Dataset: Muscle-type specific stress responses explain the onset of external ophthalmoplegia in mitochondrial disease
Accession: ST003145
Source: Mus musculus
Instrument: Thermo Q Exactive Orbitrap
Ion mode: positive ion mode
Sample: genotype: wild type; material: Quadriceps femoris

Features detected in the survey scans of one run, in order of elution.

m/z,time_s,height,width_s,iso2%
433.782,105,4.7e5,16,-
292.443,105,4.5e5,12,-
347.227,105,4.2e5,9,-
391.746,105,3.3e5,9,-
347.628,105,3.3e5,9,-
324.621,105,3.2e5,13,-
267.985,105,3.0e5,7,-
332.872,105,2.3e5,7,-
404.063,105,2.0e5,8,-
370.234,105,1.9e5,8,-
370.033,105,1.6e5,6,-
335.231,105,1.4e5,7,-
426.321,105,1.4e5,7,-
682.363,105,1.3e5,6,-
427.379,105,1.3e5,9,-
290.992,105,1.2e5,8,-
370.434,105,1.1e5,7,-
336.887,105,1.1e5,7,-
416.758,105,1.0e5,8,-
313.598,105,1.0e5,5,-
351.243,106,1.6e6,11,-
362.987,106,1.4e6,11,-
334.479,106,1.3e6,12,-
294.861,106,8.8e5,11,-
292.192,106,7.2e5,11,-
263.684,106,6.5e5,11,-
362.298,106,4.9e5,8,-
290.591,106,3.5e5,11,-
446.305,106,2.2e5,9,-
363.739,106,2.2e5,11,-
355.915,106,1.3e5,8,-
313.397,106,1.2e5,9,-
449.360,106,1.2e5,5,-
389.254,108,1.5e6,9,-
357.215,108,1.0e6,9,-
654.332,108,9.2e5,11,-
324.420,108,4.6e5,8,-
405.274,108,4.4e5,9,-
391.495,108,4.2e5,8,-
643.289,108,3.6e5,20,-
267.785,108,3.0e5,9,-
343.200,108,2.5e5,11,-
355.321,108,2.3e5,9,-
548.346,108,1.9e5,8,-
425.775,108,1.3e5,6,-
371.163,108,1.3e5,8,-
414.358,108,1.3e5,6,-
444.405,108,1.2e5,7,-
443.205,108,1.1e5,5,-
256.851,109,2.0e6,11,-
536.166,109,1.9e6,9,29
441.788,109,1.3e6,11,-
440.410,109,8.7e5,14,-
383.400,109,8.3e5,18,-
434.032,109,7.5e5,8,-
801.552,109,6.8e5,11,-
621.310,109,6.8e5,13,-
445.971,109,6.5e5,11,-
680.480,109,6.0e5,11,-
714.469,109,5.2e5,13,-
460.294,109,5.0e5,8,-
434.780,109,5.0e5,9,-
404.283,109,3.9e5,14,-
730.463,109,3.6e5,9,-
311.126,109,3.6e5,11,-
391.284,109,3.4e5,12,-
462.321,109,3.1e5,12,-
534.285,109,2.3e5,13,-
663.454,109,2.1e5,6,-
498.804,109,2.0e5,8,-
417.159,109,1.6e5,6,-
462.289,109,1.5e5,8,-
293.191,110,2.6e6,20,-
506.254,110,1.6e6,13,-
489.227,110,7.7e5,12,-
439.246,110,7.5e5,21,-
483.647,110,6.7e5,13,-
468.441,110,4.7e5,15,-
338.321,110,3.5e5,12,-
338.325,110,3.1e5,8,-
504.320,110,2.8e5,13,-
329.243,110,2.5e5,5,-
421.310,110,2.3e5,9,-
365.267,110,2.0e5,11,-
642.436,110,1.7e5,6,-
465.249,110,1.5e5,7,-
344.316,111,1.7e6,15,-
416.267,111,4.2e5,13,-
325.216,111,3.5e5,13,-
408.280,111,3.4e5,13,-
355.153,111,2.4e5,8,-
343.222,112,1.8e6,13,-
599.390,112,1.7e6,14,-
253.253,112,1.3e6,13,-
381.298,112,1.2e6,16,-
301.212,112,1.1e6,9,-
327.289,112,9.7e5,14,-
330.300,112,8.9e5,13,-
358.295,112,8.1e5,13,-
636.593,112,7.7e5,10,-
526.361,112,4.8e5,9,-
438.379,112,4.7e5,12,-
383.214,112,4.4e5,14,-
405.524,112,4.2e5,14,-
349.272,112,4.0e5,12,-
394.353,112,4.0e5,12,-
366.373,112,3.9e5,11,-
341.305,112,3.7e5,13,-
450.379,112,3.3e5,11,-
424.363,112,3.2e5,12,-
378.264,112,2.5e5,11,-
583.879,112,2.4e5,11,-
570.458,112,2.3e5,8,-
292.285,112,2.0e5,8,-
614.483,112,1.8e5,9,-
173.133,112,1.6e5,7,-
310.310,113,2.4e6,19,-
434.290,113,2.4e6,13,-
313.274,113,2.0e6,16,20
459.247,113,1.5e6,17,-
390.312,113,1.3e6,14,38
263.237,113,1.3e6,14,-
360.323,113,1.1e6,15,-
430.244,113,9.6e5,15,-
376.342,113,9.5e5,15,-
319.224,113,8.7e5,13,-
334.311,113,8.5e5,17,-
359.316,113,8.0e5,14,-
346.295,113,8.0e5,17,-
399.251,113,7.5e5,14,-
445.636,113,6.2e5,12,-
482.405,113,5.1e5,14,-
355.284,113,5.0e5,15,-
585.375,113,4.8e5,13,-
341.269,113,4.6e5,13,-
374.303,113,4.2e5,14,-
386.326,113,3.9e5,13,-
380.337,113,3.1e5,16,-
360.311,113,3.0e5,13,-
455.334,113,2.9e5,9,-
449.186,113,2.5e5,11,-
410.277,113,2.5e5,9,-
446.348,113,2.1e5,11,-
374.290,113,2.1e5,11,-
193.139,113,2.1e5,8,-
369.243,113,1.9e5,7,-
465.281,113,1.7e5,7,-
335.219,115,2.2e6,13,-
331.284,115,2.1e6,16,-
253.216,115,1.6e6,14,-
311.258,115,1.2e6,16,-
285.243,115,1.1e6,14,-
329.269,115,1.1e6,15,-
283.263,115,8.8e5,16,-
462.342,115,6.4e5,17,-
345.238,115,6.3e5,16,-
354.337,115,5.6e5,16,-
381.202,115,5.4e5,14,-
215.143,115,5.3e5,29,-
325.139,115,4.4e5,13,-
245.226,115,4.3e5,10,-
342.264,115,4.2e5,16,-
291.195,115,4.0e5,13,-
337.274,115,3.9e5,14,-
647.645,115,3.4e5,10,-
325.274,115,3.2e5,8,-
468.389,115,2.7e5,15,-
319.300,115,2.6e5,8,-
408.308,115,2.6e5,9,-
412.295,115,2.4e5,11,-
249.221,115,2.4e5,7,-
333.242,115,2.0e5,7,-
279.232,116,2.2e6,15,-
348.311,116,2.2e6,15,14
314.269,116,1.7e6,16,-
344.279,116,9.0e5,15,-
339.154,116,7.7e5,10,-
327.253,116,7.2e5,14,-
299.222,116,7.1e5,13,-
317.208,116,6.4e5,9,-
302.269,116,6.2e5,20,-
331.248,116,6.0e5,12,-
376.318,116,5.7e5,21,-
358.259,116,5.5e5,19,-
360.274,116,4.9e5,15,-
235.206,116,4.9e5,12,-
444.332,116,4.7e5,14,-
340.248,116,4.0e5,14,-
420.332,116,3.7e5,9,-
225.221,116,3.7e5,10,-
343.284,116,3.4e5,12,-
364.248,116,3.4e5,10,-
329.211,116,3.3e5,15,-
269.248,116,3.2e5,9,-
388.233,116,3.1e5,7,-
437.265,116,3.1e5,8,-
355.248,116,2.6e5,9,-
235.242,116,2.1e5,11,-
300.290,116,2.1e5,8,-
355.227,116,2.0e5,8,-
159.077,116,2.0e5,9,-
339.290,116,1.8e5,9,-
528.410,116,1.7e5,7,-
315.253,117,1.2e6,12,-
323.258,117,6.6e5,12,-
306.243,117,5.5e5,20,-
396.332,117,4.2e5,16,-
372.274,117,3.8e5,15,-
372.347,117,3.5e5,14,-
328.285,117,2.9e5,9,-
368.316,117,2.9e5,13,-
349.235,117,2.6e5,9,-
372.240,117,2.5e5,13,-
285.206,118,2.4e6,10,-
302.233,118,1.9e6,13,-
323.222,118,1.7e6,16,-
311.222,118,1.6e6,15,-
277.216,118,1.5e6,14,-
416.228,118,1.4e6,14,-
337.235,118,1.3e6,15,-
295.190,118,1.2e6,12,-
316.248,118,8.9e5,10,-
283.227,118,8.3e5,14,-
281.211,118,7.9e5,13,-
257.211,118,7.5e5,10,-
328.248,118,7.3e5,17,-
317.269,118,7.0e5,12,-
332.279,118,5.9e5,17,-
386.196,118,5.6e5,17,-
327.008,118,5.6e5,15,-
460.251,118,5.0e5,13,-
423.274,118,5.0e5,15,-
390.323,118,4.8e5,13,-
346.259,118,4.7e5,16,-
324.253,118,4.4e5,14,-
312.217,118,4.4e5,7,-
373.295,118,4.2e5,9,-
369.170,118,4.2e5,17,-
352.248,118,4.2e5,12,-
265.179,118,4.1e5,14,-
425.288,118,3.9e5,12,-
456.297,118,3.8e5,13,-
311.185,118,3.3e5,12,-
350.327,118,3.1e5,10,-
440.359,118,3.1e5,12,-
327.196,118,2.4e5,9,-
267.196,119,2.1e6,12,-
307.227,119,1.9e6,17,-
309.206,119,1.6e6,15,-
309.242,119,1.2e6,16,-
289.180,119,1.2e6,19,-
307.188,119,1.2e6,12,-
344.243,119,1.0e6,14,-
325.237,119,9.6e5,15,-
315.196,119,8.9e5,21,-
243.195,119,8.8e5,14,-
237.112,119,8.4e5,20,-
280.264,119,8.0e5,16,-
339.251,119,7.9e5,12,-
292.227,119,7.8e5,12,-
321.205,119,6.7e5,16,-
281.175,119,5.8e5,19,-
353.230,119,5.5e5,17,-
286.238,119,5.5e5,16,-
395.277,119,5.5e5,20,-
344.223,119,5.4e5,16,-
278.248,119,5.2e5,14,-
287.164,119,5.0e5,14,-
255.232,119,4.9e5,15,-
299.185,119,4.8e5,9,-
357.170,119,4.8e5,12,-
305.211,119,4.5e5,16,-
297.206,119,4.5e5,16,-
418.280,119,4.5e5,22,-
345.264,119,4.5e5,12,-
277.179,119,4.3e5,9,-
331.189,119,4.2e5,14,-
352.306,119,4.1e5,8,-
246.153,119,4.0e5,6,-
298.274,119,3.8e5,15,-
332.288,119,3.6e5,10,-
317.174,119,3.6e5,9,-
421.258,119,3.6e5,15,-
343.248,119,3.5e5,15,-
300.253,119,3.5e5,7,-
351.215,119,3.5e5,13,-
341.233,119,3.5e5,12,-
379.147,119,3.5e5,8,-
308.295,119,3.5e5,12,-
265.216,119,3.4e5,12,-
366.300,119,3.0e5,10,-
322.237,120,1.7e6,17,-
269.211,120,1.6e6,13,-
348.202,120,1.3e6,15,-
282.279,120,1.2e6,20,-
406.212,120,1.1e6,17,-
308.222,120,1.1e6,13,-
329.280,120,1.0e6,17,-
241.180,120,8.3e5,15,-
275.169,120,8.2e5,15,-
303.195,120,8.1e5,19,-
271.190,120,7.8e5,12,-
304.212,120,6.9e5,19,-
255.196,120,6.6e5,14,-
279.158,120,6.2e5,22,-
267.232,120,6.1e5,15,-
357.311,120,5.9e5,17,-
279.194,120,5.8e5,19,-
275.200,120,5.6e5,13,-
333.204,120,5.6e5,20,-
320.207,120,5.5e5,19,-
269.175,120,5.3e5,17,-
283.190,120,5.3e5,17,-
287.222,120,4.6e5,9,-
338.232,120,4.5e5,17,-
327.216,120,4.5e5,14,-
308.280,120,4.4e5,15,-
336.217,120,3.9e5,9,-
293.173,120,3.9e5,16,-
263.164,120,3.9e5,16,-
281.101,120,3.8e5,21,-
403.279,120,3.5e5,19,-
314.233,120,3.3e5,8,-
342.227,120,3.2e5,8,-
321.167,120,3.0e5,8,-
263.200,120,3.0e5,9,-
337.200,120,2.9e5,13,-
436.269,120,2.8e5,9,-
234.170,122,1.2e6,13,-
257.175,122,9.9e5,13,-
199.169,122,9.2e5,14,-
526.293,122,8.6e5,20,-
253.180,122,7.9e5,16,-
249.185,122,7.1e5,16,-
229.180,122,6.7e5,15,-
251.201,122,6.6e5,13,-
329.005,122,5.2e5,15,-
334.251,122,4.5e5,15,-
135.117,122,3.7e5,36,-
328.212,122,3.5e5,13,-
280.176,122,3.5e5,7,-
362.290,122,3.4e5,10,-
119.049,122,3.4e5,14,-
304.248,122,3.0e5,12,-
388.269,122,2.9e5,14,-
217.144,123,1.9e6,12,-
239.164,123,1.6e6,12,-
249.112,123,8.7e5,17,-
255.159,123,8.2e5,12,-
249.206,123,7.8e5,14,-
265.143,123,7.7e5,14,-
261.133,123,7.0e5,13,-
227.201,123,6.8e5,15,-
225.185,123,6.7e5,15,-
288.217,123,6.4e5,16,-
272.222,123,5.9e5,15,-
237.185,123,5.7e5,22,-
258.206,123,5.5e5,16,-
278.186,123,5.5e5,20,-
254.211,123,5.5e5,14,-
274.165,123,5.0e5,10,-
239.201,123,4.7e5,16,-
367.246,123,4.4e5,17,-
325.200,123,4.1e5,19,-
266.233,123,3.9e5,8,-
294.206,123,3.8e5,15,-
261.185,123,3.6e5,10,-
265.196,123,3.4e5,23,-
245.175,123,3.2e5,8,-
310.238,123,3.2e5,13,-
379.248,123,2.9e5,17,-
248.149,124,2.1e6,13,-
267.123,124,2.1e6,17,-
231.123,124,1.9e6,13,-
241.143,124,1.9e6,13,-
272.258,124,1.8e6,16,-
213.149,124,1.6e6,13,-
239.128,124,1.4e6,16,-
259.154,124,1.3e6,12,-
258.243,124,1.2e6,17,-
185.154,124,1.1e6,13,-
201.149,124,1.1e6,14,-
262.165,124,1.1e6,14,-
167.070,124,9.8e5,22,-
185.081,124,9.6e5,12,-
245.078,124,9.5e5,14,-
281.136,124,9.2e5,13,-
209.154,124,9.2e5,17,-
266.139,124,9.1e5,16,-
121.065,124,9.0e5,19,-
326.254,124,7.9e5,15,-
215.164,124,7.9e5,14,-
286.201,124,7.9e5,12,-
245.138,124,7.7e5,15,-
247.154,124,7.6e5,13,-
318.228,124,7.3e5,19,-
295.152,124,7.2e5,13,-
296.258,124,7.0e5,16,-
353.157,124,6.7e5,15,-
272.186,124,6.7e5,13,-
